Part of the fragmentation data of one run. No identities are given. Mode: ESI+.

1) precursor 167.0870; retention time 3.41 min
<mz_array>67.9368 84.9598 91.0524 92.0250 93.0390 97.0405 100.1031 105.0293 107.0647 108.0474 108.0666 116.0606 121.1034 124.0367 127.0451 127.0501 139.0801 152.0712</mz_array>
<intensity_array>5 100 8 4 4 21 6 4 4 4 10 4 5 4 6 7 5 7</intensity_array>

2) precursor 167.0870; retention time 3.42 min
<mz_array>79.0516 80.0464 83.0651 84.9603 84.9675 85.9565 90.0553 93.0688 97.0410 97.0916 103.0563 107.9787 111.0555 122.0614 122.0684 135.1134 149.0231 152.0607</mz_array>
<intensity_array>3 3 4 100 15 6 6 2 8 7 2 3 9 11 6 3 4 3</intensity_array>

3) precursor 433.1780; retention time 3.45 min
<mz_array>125.1246 162.1038 172.0705 173.1335 174.1470 188.1544 192.1628 256.1078 267.1084 271.0753 271.0875 271.0969 293.1380 297.0746 312.8355 379.0309 388.0689 398.2137</mz_array>
<intensity_array>55 25 30 30 22 27 28 26 24 70 49 29 28 21 21 34 21 100</intensity_array>

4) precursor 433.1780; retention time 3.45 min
<mz_array>103.0106 107.9907 124.0869 127.0394 174.1472 190.1222 232.1227 233.1528 237.1208 261.1378 271.0802 271.1485 309.0950 321.1682 339.0600 358.1117 387.1550 433.1765</mz_array>
<intensity_array>16 26 27 14 22 26 16 25 14 25 49 23 15 21 15 15 15 100</intensity_array>

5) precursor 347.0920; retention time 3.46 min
<mz_array>99.0485 118.0921 136.9195 152.0348 157.0807 206.1211 213.0671 243.1925 245.1157 247.1158 261.0895 261.1920 265.0608 265.1141 266.0806 275.1070 307.1154 331.2123</mz_array>
<intensity_array>100 43 36 54 41 54 46 60 43 58 38 43 47 57 39 53 37 39</intensity_array>

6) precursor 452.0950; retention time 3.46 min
<mz_array>97.0282 122.0246 123.0281 127.1305 140.0362 145.0618 176.0845 208.1405 226.7733 265.1610 266.0714 266.1105 270.0309 300.0434 318.1920 352.2233 371.2268 405.2422</mz_array>
<intensity_array>21 81 23 26 73 22 20 19 21 18 31 18 28 19 24 100 33 19</intensity_array>

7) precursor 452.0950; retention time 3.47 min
<mz_array>87.0425 118.0901 119.0676 122.0215 125.0765 137.0601 140.0297 140.0352 205.0556 227.1508 248.0771 255.0832 266.1827 338.2070 351.2059 352.2241 408.2601 416.2027</mz_array>
<intensity_array>24 26 20 100 30 20 32 39 27 30 23 32 19 20 26 48 31 33</intensity_array>

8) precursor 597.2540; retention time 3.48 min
<mz_array>234.1596 269.1164 294.1572 329.0877 335.1347 368.0714 389.1116 431.1109 460.7039 493.1920 521.2418 533.3140 538.2556 539.2791 566.7224 578.2079 588.9724 597.2563</mz_array>
<intensity_array>8 7 9 7 8 7 6 5 9 7 10 6 6 10 6 10 6 100</intensity_array>

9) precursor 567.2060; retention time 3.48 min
<mz_array>107.0860 145.0762 213.0995 215.0978 225.1065 230.0827 315.1079 339.1623 345.0824 428.7153 429.1443 447.2009 468.2056 495.3376 507.2012 508.6032 545.2162 549.1788</mz_array>
<intensity_array>63 58 79 45 43 54 100 64 67 49 52 79 79 72 55 70 45 55</intensity_array>

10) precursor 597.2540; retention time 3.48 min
<mz_array>148.0626 168.0642 274.1110 283.0710 324.0960 335.1783 343.1508 382.1237 383.0792 385.2200 390.0429 466.2736 467.2883 469.1781 497.2904 550.3112 554.1332 570.2127</mz_array>
<intensity_array>50 52 69 75 58 52 56 52 56 58 100 69 65 77 73 54 67 54</intensity_array>

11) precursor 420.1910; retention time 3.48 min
<mz_array>107.0564 107.0886 112.1108 134.1151 159.1221 166.1369 175.1633 233.1348 237.0989 254.0273 259.1009 259.1658 266.0181 315.1513 350.9124 379.1292 379.1478 402.1894</mz_array>
<intensity_array>68 60 76 56 51 53 82 49 100 78 67 50 62 58 56 53 54 51</intensity_array>

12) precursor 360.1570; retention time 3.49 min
<mz_array>81.0770 120.0774 168.0400 170.0659 170.1210 174.1072 193.0527 200.0073 213.0799 215.0743 217.1314 217.1414 218.0620 271.1432 296.2032 299.1461 303.1569 342.1284</mz_array>
<intensity_array>62 61 82 83 68 46 60 54 52 64 61 65 60 78 59 100 82 99</intensity_array>

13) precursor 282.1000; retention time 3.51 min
<mz_array>94.0649 98.0954 98.1012 107.0525 113.0294 121.0273 121.0634 123.0218 123.1233 126.0974 138.1299 144.1013 147.0789 149.0249 152.0452 179.0482 187.1185 197.0886</mz_array>
<intensity_array>13 15 20 15 18 14 20 24 22 24 17 100 13 98 13 14 16 13</intensity_array>

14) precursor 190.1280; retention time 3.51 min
<mz_array>91.0559 103.0549 103.0639 105.0659 106.0683 108.0811 109.0843 115.0543 117.0604 117.0679 119.0900 121.0666 129.0712 131.0488 132.0585 145.0947 149.1045 151.0036</mz_array>
<intensity_array>15 38 11 6 12 100 29 8 9 5 6 10 9 15 8 9 8 7</intensity_array>

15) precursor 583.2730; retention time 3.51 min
<mz_array>271.1025 278.1257 290.1035 329.0852 390.1528 394.1050 416.2352 419.0824 433.2010 437.0734 452.1107 484.3057 508.0603 520.2487 540.3287 561.4903 565.2208 566.2881</mz_array>
<intensity_array>60 37 41 45 38 38 52 47 58 38 41 45 38 49 38 45 41 100</intensity_array>

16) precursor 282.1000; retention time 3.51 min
<mz_array>73.0353 95.0498 98.0963 106.0648 116.1107 121.0524 121.0635 134.1006 140.1074 144.1035 145.1060 149.0224 149.0304 150.0895 151.0866 158.0986 159.1156 247.1352</mz_array>
<intensity_array>15 14 17 12 19 13 22 12 14 92 12 100 28 33 12 15 12 15</intensity_array>

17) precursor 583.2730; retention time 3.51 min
<mz_array>135.9024 147.0795 177.1244 190.8961 199.1047 269.9839 305.1522 306.1481 324.1610 330.1048 333.0750 372.1950 379.1152 393.2156 435.1724 435.1850 540.3032 567.1552</mz_array>
<intensity_array>33 29 36 30 100 34 29 46 32 74 31 28 68 67 73 91 46 62</intensity_array>

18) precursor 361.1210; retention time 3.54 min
<mz_array>117.9648 144.0434 180.0973 208.1087 215.0592 235.0301 245.0653 261.1225 261.1316 263.1431 270.1000 273.1490 280.1747 286.1822 288.1156 298.1149 304.1609 322.1945</mz_array>
<intensity_array>46 41 44 42 100 55 66 39 75 48 50 68 47 52 43 78 91 50</intensity_array>

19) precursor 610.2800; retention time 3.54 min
<mz_array>98.0612 99.0545 222.1444 222.1530 299.1172 314.0868 434.2372 436.1852 461.2480 491.1031 549.6104 554.2329 558.6901 571.1453 575.2539 592.2933 592.3069 610.2741</mz_array>
<intensity_array>17 24 19 36 17 26 58 31 19 21 29 21 21 23 21 100 51 73</intensity_array>

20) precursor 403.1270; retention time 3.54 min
<mz_array>88.0500 144.0662 158.1079 170.0802 173.1321 174.1502 178.1213 183.1094 206.1255 224.9795 226.0198 245.0546 256.1308 267.9539 277.8860 287.1472 344.1476 385.0640</mz_array>
<intensity_array>40 33 100 33 49 40 53 45 36 45 66 36 36 42 68 70 47 45</intensity_array>

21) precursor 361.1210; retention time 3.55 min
<mz_array>111.0437 118.0961 153.0647 156.1317 160.1175 180.1446 192.1030 220.1279 231.0922 243.1214 261.1360 262.1249 280.1123 280.1334 299.1454 305.1428 331.1361 344.2094</mz_array>
<intensity_array>15 14 13 13 24 18 13 17 44 29 100 12 13 12 26 13 17 13</intensity_array>

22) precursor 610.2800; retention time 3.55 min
<mz_array>119.0765 136.0839 146.1171 149.1314 186.1058 187.0600 221.1545 222.1537 223.1519 240.1620 361.0685 388.1206 396.0828 421.0545 479.2000 592.2881 592.3160 593.2792</mz_array>
<intensity_array>55 56 30 34 34 40 48 31 54 100 31 80 42 31 44 71 65 36</intensity_array>

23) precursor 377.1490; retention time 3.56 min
<mz_array>123.0996 125.0760 128.0708 128.0774 140.1156 141.0567 160.0653 170.1036 226.1228 229.0975 242.1243 245.0099 248.1046 252.7230 315.1771 332.0603 353.1831 359.1699</mz_array>
<intensity_array>53 44 49 53 44 42 53 52 44 60 58 43 93 43 51 100 83 51</intensity_array>

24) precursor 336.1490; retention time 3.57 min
<mz_array>93.0489 94.0713 147.0723 150.0633 180.0987 192.0658 194.0517 195.0856 202.0888 203.1523 208.0723 208.1072 237.0986 254.1195 254.1372 254.1476 255.0947 270.1161</mz_array>
<intensity_array>60 47 59 63 57 64 63 49 100 71 57 80 52 62 63 49 70 47</intensity_array>

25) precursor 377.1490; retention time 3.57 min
<mz_array>67.0543 70.0669 109.0313 155.0885 197.1107 211.1490 220.0639 236.1441 250.2087 260.1458 261.1288 314.1195 315.1735 317.1424 317.1681 332.1693 333.1541 349.1071</mz_array>
<intensity_array>70 97 73 67 81 58 57 81 79 69 67 78 100 88 66 91 58 73</intensity_array>

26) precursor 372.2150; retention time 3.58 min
<mz_array>84.9679 98.0993 100.1127 112.1138 114.0925 142.1233 159.1192 171.1116 178.0899 210.1481 210.1587 217.1044 224.1340 228.1624 229.1637 319.2198 354.1494 372.2137</mz_array>
<intensity_array>14 15 24 13 100 16 14 14 17 67 35 14 14 94 31 14 13 47</intensity_array>

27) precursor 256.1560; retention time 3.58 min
<mz_array>83.0846 89.0642 91.0563 93.0749 95.0878 96.0970 109.9974 128.0354 132.9044 133.1049 135.0753 140.0721 143.0550 164.0758 168.1405 174.0564 174.0689 201.0547</mz_array>
<intensity_array>18 15 14 15 60 31 14 25 13 13 13 13 14 16 95 100 23 17</intensity_array>

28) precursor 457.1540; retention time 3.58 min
<mz_array>107.0917 142.0516 152.0326 185.0411 191.0883 205.0008 230.0971 233.1252 234.1065 234.1133 251.1365 252.1429 257.1018 295.1269 326.0936 417.1014 421.1795 439.1002</mz_array>
<intensity_array>10 4 21 5 8 4 7 33 4 9 100 20 5 4 5 5 4 10</intensity_array>

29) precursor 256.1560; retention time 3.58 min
<mz_array>82.0373 97.0646 105.0741 109.0637 115.9385 123.1209 126.0930 128.0434 135.0792 138.0911 158.1172 168.1362 168.1450 169.1410 170.0931 174.0496 203.1481 213.0220</mz_array>
<intensity_array>23 11 13 12 12 13 13 18 14 13 15 100 67 17 17 29 14 11</intensity_array>

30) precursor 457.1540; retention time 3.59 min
<mz_array>114.0934 152.0287 152.0361 152.0479 186.0862 204.0361 206.1255 233.1212 233.1290 251.0752 251.1369 252.1353 286.0956 295.1224 330.2487 437.1896 440.0947 457.1600</mz_array>
<intensity_array>5 7 12 4 9 5 6 9 24 4 100 8 5 7 5 5 5 9</intensity_array>

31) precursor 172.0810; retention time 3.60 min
<mz_array>91.0521 105.0720 112.9600 115.0469 115.0534 116.0613 116.0666 128.0484 128.0632 129.0712 131.0856 142.0709 154.0657 156.0816 157.0845 157.0924 158.0921 170.1107</mz_array>
<intensity_array>14 7 8 5 10 6 7 11 10 26 7 7 6 36 59 100 26 6</intensity_array>

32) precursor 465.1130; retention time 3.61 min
<mz_array>86.0987 142.0592 147.0349 147.0428 148.0459 169.0266 187.0761 208.1528 244.0995 285.0391 289.0982 307.1634 331.0826 349.0966 379.0259 406.2438 419.1195 424.1331</mz_array>
<intensity_array>17 15 22 100 20 16 18 18 18 20 27 13 35 39 15 25 14 19</intensity_array>

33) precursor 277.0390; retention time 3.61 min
<mz_array>123.1092 129.0913 137.0803 137.0930 147.0986 149.9190 162.0938 166.0868 173.0576 173.0665 177.1145 178.0902 178.1656 201.0478 218.1620 220.1302 224.1106 260.1770</mz_array>
<intensity_array>20 40 20 35 15 14 72 15 27 15 100 15 16 23 17 18 16 26</intensity_array>

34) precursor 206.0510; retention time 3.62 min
<mz_array>91.0576 93.0731 103.0548 105.0823 107.0618 107.0770 118.0660 120.0821 121.0839 128.0454 128.0595 149.0212 158.0997 159.1067 160.1091 160.1161 173.1252 188.1492</mz_array>
<intensity_array>12 14 61 15 21 13 64 100 19 17 12 9 64 85 31 66 10 32</intensity_array>

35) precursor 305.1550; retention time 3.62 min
<mz_array>107.0451 107.0499 117.0657 134.0596 134.0988 152.0369 158.1024 159.0817 166.0633 175.0909 190.1273 203.0459 204.0978 223.1179 224.0915 224.1033 224.1238 270.1205</mz_array>
<intensity_array>30 20 100 88 32 17 16 18 19 17 41 24 17 19 28 22 18 28</intensity_array>

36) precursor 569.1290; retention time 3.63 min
<mz_array>100.1115 114.0939 207.0622 251.0052 269.1799 276.0267 281.1134 297.1021 306.1708 319.0995 349.0481 406.1216 407.0949 408.1028 410.1846 461.6841 482.2384 525.2476</mz_array>
<intensity_array>5 5 5 5 9 6 8 6 7 7 5 5 100 21 7 5 6 15</intensity_array>

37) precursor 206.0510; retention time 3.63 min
<mz_array>91.0559 103.0544 104.0591 105.0725 118.0631 118.0700 120.0818 121.0343 122.0975 128.0502 131.0532 146.0945 149.0244 158.1008 159.1011 159.1155 160.1090 160.1163</mz_array>
<intensity_array>32 56 8 8 29 14 100 8 7 29 7 10 11 15 15 11 12 19</intensity_array>

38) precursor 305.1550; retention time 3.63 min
<mz_array>67.0563 107.0472 108.0401 117.0610 120.0845 127.0454 134.0623 152.0357 200.1514 206.0771 206.0872 216.1335 224.0882 224.1005 224.1327 243.1285 245.1527 288.1560</mz_array>
<intensity_array>17 14 19 12 24 19 100 16 22 19 14 12 24 21 20 14 18 12</intensity_array>

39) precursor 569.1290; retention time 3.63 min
<mz_array>247.1275 274.0397 319.0733 361.1563 374.1268 407.0898 407.1068 408.0977 432.7217 443.1574 467.2160 469.1275 484.2237 509.1528 515.2543 528.1811 552.2043 552.2960</mz_array>
<intensity_array>20 14 26 14 14 80 100 24 27 18 12 21 21 16 15 15 16 12</intensity_array>

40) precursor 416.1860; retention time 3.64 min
<mz_array>103.0400 103.0786 119.0716 127.0722 133.0847 147.1016 147.1120 152.0578 163.1047 175.1597 192.1567 213.0067 214.1491 225.1044 229.0737 235.1167 294.2267 416.1891</mz_array>
<intensity_array>100 7 7 6 20 10 7 7 11 10 9 6 7 6 6 10 6 19</intensity_array>

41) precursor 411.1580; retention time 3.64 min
<mz_array>113.9470 178.1301 188.1128 193.0532 199.1379 215.1536 226.1177 242.0071 246.9797 249.0646 260.0712 263.3250 304.2043 350.1076 352.1846 353.1299 393.1613 411.1524</mz_array>
<intensity_array>71 51 51 33 35 45 40 39 100 57 30 30 40 34 38 31 36 59</intensity_array>

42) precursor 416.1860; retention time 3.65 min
<mz_array>99.0508 103.0414 133.0873 136.0768 147.0631 147.0790 154.0893 225.0588 276.1215 283.1334 288.0148 294.1623 295.1928 343.1059 367.0956 381.1369 398.1213 398.2164</mz_array>
<intensity_array>23 100 11 9 14 9 9 13 21 16 11 9 9 13 14 12 11 13</intensity_array>

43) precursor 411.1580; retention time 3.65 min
<mz_array>100.1151 111.0837 112.0799 166.0576 192.0692 202.1231 208.1087 239.0660 248.1337 249.0755 259.0872 283.1721 315.1529 315.1700 333.1429 351.2433 381.0217 393.1528</mz_array>
<intensity_array>97 58 59 100 47 54 78 54 48 71 45 49 44 44 60 51 71 52</intensity_array>

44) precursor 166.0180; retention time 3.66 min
<mz_array>65.0414 77.0445 84.9588 84.9656 91.0611 103.0545 109.0524 121.0292 122.0617 129.0671 134.0216 140.0509 149.0205 149.0744 151.0234 152.0610 152.0679 164.0600</mz_array>
<intensity_array>13 5 100 31 10 4 9 26 8 7 4 4 13 4 9 8 8 5</intensity_array>

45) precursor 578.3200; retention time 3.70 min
<mz_array>73.0312 111.0429 133.0854 137.0586 146.0566 155.0748 177.1272 195.1286 269.1429 301.0721 379.2072 384.1702 404.1488 457.1686 507.3440 560.1946 561.3053 562.2432</mz_array>
<intensity_array>15 27 100 21 29 43 15 19 17 15 15 23 17 17 16 21 36 17</intensity_array>

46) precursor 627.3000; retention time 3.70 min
<mz_array>109.0535 178.0886 240.1460 275.0940 301.1442 319.1079 325.1482 339.1127 377.0358 431.0988 475.8412 482.3867 511.7044 516.5363 521.1644 591.1870 609.3096 610.1926</mz_array>
<intensity_array>34 59 36 32 44 38 38 100 36 32 47 59 36 90 74 46 37 39</intensity_array>

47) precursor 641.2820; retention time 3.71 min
<mz_array>225.0573 303.0799 304.1348 312.9210 317.1490 411.1045 423.4399 426.1675 437.1314 464.1714 492.7200 498.2016 507.1407 507.1796 508.2553 553.1996 584.2242 623.3510</mz_array>
<intensity_array>41 48 100 53 45 47 51 39 58 60 38 35 45 52 45 44 39 41</intensity_array>

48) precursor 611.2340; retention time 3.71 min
<mz_array>109.0313 139.9192 186.0853 193.0948 212.1089 246.1607 281.1265 290.0362 303.0453 323.1209 400.2036 412.1899 416.1445 435.1078 449.1259 487.1743 490.1692 508.2115</mz_array>
<intensity_array>71 71 64 73 94 69 73 52 100 62 55 53 62 64 77 59 53 52</intensity_array>

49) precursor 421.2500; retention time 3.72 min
<mz_array>134.1006 140.0696 164.1090 177.1450 190.1203 207.1152 225.1263 244.1036 255.1066 275.1062 293.0651 308.1693 308.2333 315.1052 331.6670 333.1429 362.1601 374.2099</mz_array>
<intensity_array>68 54 72 85 65 75 100 71 74 65 62 57 97 58 62 74 62 80</intensity_array>

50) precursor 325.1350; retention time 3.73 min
<mz_array>77.0392 83.0826 112.1141 122.0635 126.0961 127.0723 127.0786 135.0781 136.1101 150.0521 165.0998 182.1193 189.1274 203.1536 209.0850 249.1752 280.0667 325.1303</mz_array>
<intensity_array>26 34 50 27 32 32 27 26 25 26 33 100 26 30 27 28 30 32</intensity_array>

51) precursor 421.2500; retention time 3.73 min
<mz_array>76.9870 144.1036 173.0840 192.1708 235.1481 250.2049 261.1429 265.0794 269.0930 295.0528 297.1074 305.0847 318.1731 323.0815 330.1537 333.1753 378.2009 421.2455</mz_array>
<intensity_array>49 47 54 79 75 58 83 54 46 75 56 59 46 46 52 51 100 59</intensity_array>

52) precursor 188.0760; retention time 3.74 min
<mz_array>76.0272 77.0372 77.0418 79.0549 80.0597 103.0556 105.0703 107.9752 109.9918 115.0563 118.0747 124.9927 128.0688 130.0684 142.0638 143.0555 144.0791 171.1238</mz_array>
<intensity_array>6 10 5 23 4 11 100 5 5 9 7 6 9 4 6 7 6 7</intensity_array>

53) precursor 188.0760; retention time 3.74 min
<mz_array>79.0516 79.0580 91.0574 103.0525 103.0577 105.0714 106.0717 109.9880 124.9915 125.9884 127.0541 128.0576 128.0668 130.0648 143.0604 145.0881 156.0770 156.1024</mz_array>
<intensity_array>4 5 7 8 23 100 4 5 5 7 5 9 11 4 5 6 7 7</intensity_array>

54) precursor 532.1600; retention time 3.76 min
<mz_array>127.0441 205.1006 334.1051 334.1194 335.0841 335.0973 335.1161 349.1312 352.1199 353.1096 353.1303 354.1107 370.1287 371.1345 371.1591 412.1549 491.1774 515.1983</mz_array>
<intensity_array>2 2 7 6 2 2 2 1 21 6 2 1 100 11 1 2 1 2</intensity_array>

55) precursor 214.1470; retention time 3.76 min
<mz_array>79.0580 81.0710 81.0776 83.0497 83.0878 84.0823 87.0095 87.0512 111.0415 112.1139 123.1178 123.1227 128.0501 132.0437 133.0592 141.0762 159.0880 167.0799</mz_array>
<intensity_array>17 26 18 23 29 14 16 9 15 100 13 24 10 10 12 13 12 14</intensity_array>

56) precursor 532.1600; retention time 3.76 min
<mz_array>87.1026 141.0639 231.0535 307.1034 322.1850 323.1035 334.1051 335.0872 335.1066 352.1215 353.1092 353.1260 353.1430 370.1296 371.1291 385.2211 488.3306 492.1536</mz_array>
<intensity_array>1 1 2 1 2 2 10 1 3 16 2 2 1 100 16 2 1 1</intensity_array>

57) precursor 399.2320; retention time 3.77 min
<mz_array>72.0847 86.0972 107.0525 116.0717 116.1495 157.1308 167.0785 185.1310 186.1434 215.1423 238.0391 239.1772 247.1025 270.9881 289.1122 313.0934 316.0261 359.0740</mz_array>
<intensity_array>26 27 8 65 10 28 9 100 11 8 9 10 14 35 9 8 7 7</intensity_array>

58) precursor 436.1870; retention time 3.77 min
<mz_array>72.0804 140.1555 179.1383 195.1265 196.1537 207.0662 240.1388 253.2169 261.1316 286.1752 295.1018 296.1296 303.0797 305.1617 319.1397 331.1362 379.2219 391.1933</mz_array>
<intensity_array>69 46 62 54 100 93 59 80 59 76 54 48 49 61 51 73 86 59</intensity_array>

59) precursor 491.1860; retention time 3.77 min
<mz_array>77.0389 136.0651 192.1599 209.0532 256.1516 261.0825 291.0302 325.0465 348.2075 362.2073 371.1347 374.1772 431.2292 433.1749 433.2145 458.1453 473.1654 473.7080</mz_array>
<intensity_array>40 57 51 44 44 76 59 75 53 100 55 52 71 53 77 56 76 45</intensity_array>

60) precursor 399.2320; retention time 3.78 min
<mz_array>72.0799 86.0972 116.0708 128.0684 141.0553 157.1272 157.1366 171.0786 185.1234 185.1312 185.1399 186.1348 215.1395 271.9906 291.1077 381.1101 382.2729 399.2379</mz_array>
<intensity_array>15 19 96 12 11 11 69 10 53 100 25 29 21 11 13 12 12 10</intensity_array>

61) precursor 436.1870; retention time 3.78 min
<mz_array>121.0707 149.0233 153.0926 157.0035 187.1086 207.0637 211.0223 261.1260 275.1013 275.1144 302.1275 305.1571 332.1574 375.1970 379.1221 379.1996 393.2180 419.1919</mz_array>
<intensity_array>29 48 36 29 40 53 29 46 53 74 48 45 34 100 37 77 79 45</intensity_array>

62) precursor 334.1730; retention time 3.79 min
<mz_array>99.0447 116.0780 123.0576 138.0957 159.1198 191.9916 203.1252 210.1010 217.1078 228.1691 234.1095 234.1191 252.1227 252.1375 272.1361 291.0706 293.1434 316.1832</mz_array>
<intensity_array>27 20 17 17 20 26 19 21 26 23 41 18 99 100 20 32 22 18</intensity_array>

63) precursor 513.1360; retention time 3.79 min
<mz_array>103.0816 126.0528 141.0737 184.0643 219.0618 250.1322 317.0842 317.0977 318.0885 322.9489 330.1101 365.1758 392.0312 411.2084 438.1859 468.1336 469.1694 478.2256</mz_array>
<intensity_array>5 4 4 3 11 4 100 31 15 5 3 4 4 5 6 3 5 4</intensity_array>

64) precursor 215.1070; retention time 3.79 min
<mz_array>84.0874 115.0565 123.1189 127.0547 128.0554 128.0774 142.0703 147.0467 154.0677 170.0634 170.0775 172.0773 172.1167 173.1235 174.1060 180.0501 186.0883 186.0972</mz_array>
<intensity_array>16 17 10 47 17 19 22 15 35 21 22 100 32 14 11 15 13 11</intensity_array>

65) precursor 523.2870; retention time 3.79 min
<mz_array>149.0641 214.1811 247.1028 248.0486 250.1175 254.1171 295.1354 307.2064 325.0833 331.1329 357.1493 383.1011 392.1667 394.2532 396.1769 411.1484 421.2189 446.1885</mz_array>
<intensity_array>34 38 100 30 53 31 55 30 38 32 66 43 38 33 30 30 31 53</intensity_array>

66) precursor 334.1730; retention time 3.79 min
<mz_array>128.1094 147.1022 157.0656 163.0883 183.0590 188.0322 206.0221 232.0187 234.0935 234.1083 239.0937 245.1605 252.1156 252.1279 290.1057 292.0724 294.1356 298.2419</mz_array>
<intensity_array>36 35 56 45 39 35 49 49 54 95 59 36 72 100 36 49 37 46</intensity_array>

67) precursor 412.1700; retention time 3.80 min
<mz_array>100.1163 101.0298 112.1109 126.0534 126.0595 151.0383 190.1264 192.1441 199.1577 208.1365 213.1707 233.1137 245.1589 349.1783 376.1770 394.1843 394.2172 395.1995</mz_array>
<intensity_array>25 12 12 25 15 65 11 11 13 100 10 15 10 10 22 33 15 13</intensity_array>

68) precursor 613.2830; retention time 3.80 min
<mz_array>156.0331 222.0794 260.1039 308.0380 348.0215 365.0567 399.2545 428.0013 430.2740 452.2954 465.1402 467.1350 475.1582 495.2741 541.2397 559.3177 592.8024 597.2156</mz_array>
<intensity_array>66 100 60 70 81 72 57 94 81 79 74 62 57 70 87 74 68 57</intensity_array>

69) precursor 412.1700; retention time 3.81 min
<mz_array>126.0549 144.0663 151.0371 151.0471 201.0271 208.1249 208.1330 208.1430 209.1400 226.1391 239.1150 241.1992 244.1539 312.1949 376.1773 376.1909 394.1907 395.1930</mz_array>
<intensity_array>52 14 100 30 12 23 73 33 29 26 13 12 13 14 23 12 28 14</intensity_array>

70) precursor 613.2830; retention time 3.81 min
<mz_array>183.1450 185.1775 188.0399 191.0857 214.1268 226.1346 259.0719 261.1541 409.1707 415.2442 415.6634 468.2066 510.6578 517.9448 527.0625 584.2747 595.3352 613.2853</mz_array>
<intensity_array>7 7 6 11 8 10 6 10 9 6 6 8 15 7 9 7 13 100</intensity_array>

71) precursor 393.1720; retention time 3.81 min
<mz_array>121.1056 146.0455 151.0424 173.0527 189.0093 189.0481 211.1376 217.1261 232.9415 232.9546 233.0715 244.1920 265.1514 277.0721 278.0697 346.1650 352.1465 354.1290</mz_array>
<intensity_array>11 10 9 15 9 10 9 12 8 18 12 100 9 21 15 8 10 11</intensity_array>

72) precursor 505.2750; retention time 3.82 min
<mz_array>205.1351 215.0948 268.1151 275.9296 278.1748 284.1770 334.0098 360.1949 373.1361 409.2556 437.2123 437.2386 437.2607 438.2360 459.1771 487.1316 488.1340 489.2296</mz_array>
<intensity_array>34 16 16 26 18 20 21 24 18 20 16 100 18 47 19 19 18 17</intensity_array>

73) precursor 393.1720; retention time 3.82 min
<mz_array>96.0513 117.1445 121.0677 125.0435 126.0557 133.0896 151.0365 201.0372 211.0747 211.1394 221.1714 228.0646 232.9466 235.1020 244.1935 260.1375 277.0740 335.2179</mz_array>
<intensity_array>23 16 20 16 26 18 43 17 18 25 17 19 23 31 100 29 39 19</intensity_array>

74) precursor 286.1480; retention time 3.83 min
<mz_array>82.0671 106.0632 106.0690 107.0579 109.0722 121.0288 132.0481 157.0717 158.0518 159.0802 173.0820 204.0690 204.1038 205.1079 223.0738 244.0383 250.0107 268.1100</mz_array>
<intensity_array>2 15 19 3 3 2 2 2 2 3 7 2 100 8 2 2 2 4</intensity_array>

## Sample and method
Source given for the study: cover crops
Preparation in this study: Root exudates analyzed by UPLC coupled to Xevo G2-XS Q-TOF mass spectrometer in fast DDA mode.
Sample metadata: material: root exudate
Dataset: CoverCrop RootExudates LCMS/MS DDA
